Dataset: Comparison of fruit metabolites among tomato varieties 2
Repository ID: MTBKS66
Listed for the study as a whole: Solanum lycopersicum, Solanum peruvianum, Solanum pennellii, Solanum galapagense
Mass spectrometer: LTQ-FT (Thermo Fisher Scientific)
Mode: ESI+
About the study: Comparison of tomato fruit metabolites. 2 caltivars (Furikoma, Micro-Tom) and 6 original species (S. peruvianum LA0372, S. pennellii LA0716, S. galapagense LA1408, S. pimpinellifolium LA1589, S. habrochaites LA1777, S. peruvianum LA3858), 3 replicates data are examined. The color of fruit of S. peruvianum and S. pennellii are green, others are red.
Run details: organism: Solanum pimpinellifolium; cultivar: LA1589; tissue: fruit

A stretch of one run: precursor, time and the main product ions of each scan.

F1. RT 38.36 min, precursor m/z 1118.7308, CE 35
| m/z | Intensität |
| ----- | ----- |
| 519.1054 | 0.374 |
| 610.2822 | 0.735 |
| 729.2989 | 0.175 |
| 817.1940 | 0.344 |
| 827.5936 | 0.213 |
| 890.1089 | 0.171 |
| 954.6152 | 1.000 |
| 969.4548 | 0.329 |
| 987.0505 | 0.346 |
| 1098.3226 | 0.342 |

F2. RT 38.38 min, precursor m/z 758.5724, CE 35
| m/z | Intensität |
| ----- | ----- |
| 478.2742 | 0.188 |
| 491.4122 | 0.024 |
| 496.4941 | 0.520 |
| 502.2836 | 1.000 |
| 575.2305 | 0.115 |
| 599.6354 | 0.073 |
| 617.8001 | 0.036 |

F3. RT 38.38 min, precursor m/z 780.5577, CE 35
| m/z | Intensität |
| ----- | ----- |
| 454.3094 | 0.183 |
| 500.1597 | 0.284 |
| 502.6016 | 0.564 |
| 518.3218 | 0.534 |
| 520.3522 | 0.958 |
| 597.4656 | 0.356 |
| 628.5408 | 0.361 |
| 721.2427 | 1.000 |
| 730.0240 | 0.282 |
| 744.4962 | 0.227 |

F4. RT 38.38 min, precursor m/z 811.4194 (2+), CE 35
| m/z | Intensität |
| ----- | ----- |
| 666.3624 | 0.115 |
| 680.3863 | 0.392 |
| 723.0352 | 0.103 |
| 736.9664 | 1.000 |
| 788.3228 | 0.093 |
| 788.9453 | 0.061 |
| 793.5978 | 0.078 |
| 1066.5159 | 0.053 |
| 1165.5140 | 0.124 |
| 1222.4900 | 0.067 |

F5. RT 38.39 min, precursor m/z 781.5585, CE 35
| m/z | Intensität |
| ----- | ----- |
| 319.2093 | 0.181 |
| 500.3726 | 0.196 |
| 503.4850 | 0.369 |
| 553.5660 | 1.000 |
| 583.2159 | 0.245 |
| 721.3725 | 0.462 |
| 722.3715 | 0.543 |
| 737.0124 | 0.212 |
| 746.5366 | 0.203 |
| 763.0349 | 0.411 |

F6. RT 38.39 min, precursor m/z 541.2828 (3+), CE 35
| m/z | Intensität |
| ----- | ----- |
| 491.3289 | 0.134 |
| 497.7194 | 0.029 |
| 509.6583 | 0.094 |
| 525.7009 | 0.050 |
| 680.0585 | 0.058 |
| 736.5161 | 1.000 |
| 737.4363 | 0.045 |

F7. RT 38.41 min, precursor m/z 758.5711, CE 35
| m/z | Intensität |
| ----- | ----- |
| 283.2946 | 0.088 |
| 419.4716 | 0.081 |
| 431.3992 | 0.070 |
| 478.4337 | 0.211 |
| 496.0595 | 0.411 |
| 502.3542 | 1.000 |
| 520.4397 | 0.322 |
| 579.4342 | 0.149 |
| 603.6043 | 0.124 |
| 629.5815 | 0.150 |

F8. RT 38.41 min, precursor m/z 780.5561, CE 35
| m/z | Intensität |
| ----- | ----- |
| 500.1573 | 0.392 |
| 502.4029 | 0.226 |
| 520.4412 | 0.160 |
| 548.3322 | 0.228 |
| 597.3768 | 0.212 |
| 626.1025 | 0.150 |
| 697.3329 | 0.356 |
| 721.4669 | 1.000 |
| 744.4719 | 0.176 |
| 762.4029 | 0.403 |

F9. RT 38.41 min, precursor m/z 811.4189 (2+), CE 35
| m/z | Intensität |
| ----- | ----- |
| 666.2161 | 0.113 |
| 680.2421 | 0.466 |
| 681.0182 | 0.175 |
| 722.7546 | 0.117 |
| 736.7810 | 1.000 |
| 737.4221 | 0.365 |
| 788.5517 | 0.224 |
| 1164.6205 | 0.071 |
| 1165.5845 | 0.203 |
| 1222.6163 | 0.071 |

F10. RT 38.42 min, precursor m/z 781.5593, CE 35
| m/z | Intensität |
| ----- | ----- |
| 503.5301 | 0.400 |
| 520.3411 | 0.336 |
| 521.3378 | 0.223 |
| 598.5308 | 0.135 |
| 683.4571 | 0.159 |
| 692.8605 | 0.110 |
| 698.4138 | 0.170 |
| 721.3107 | 0.226 |
| 722.4158 | 1.000 |
| 763.3825 | 0.293 |

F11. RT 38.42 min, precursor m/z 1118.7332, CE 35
| m/z | Intensität |
| ----- | ----- |
| 578.4493 | 0.488 |
| 610.4237 | 1.000 |
| 764.6293 | 0.703 |
| 794.4412 | 0.271 |
| 795.5458 | 0.335 |
| 814.6523 | 0.450 |
| 844.3633 | 0.301 |
| 866.7328 | 0.397 |
| 938.2828 | 0.458 |
| 956.3024 | 0.952 |

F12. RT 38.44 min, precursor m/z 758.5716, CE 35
| m/z | Intensität |
| ----- | ----- |
| 337.4034 | 0.087 |
| 478.3937 | 0.552 |
| 496.2405 | 0.702 |
| 502.3651 | 1.000 |
| 575.3824 | 0.162 |
| 654.2635 | 0.113 |
| 657.6050 | 0.123 |
| 660.6456 | 0.100 |
| 662.0233 | 0.150 |
| 678.1891 | 0.109 |
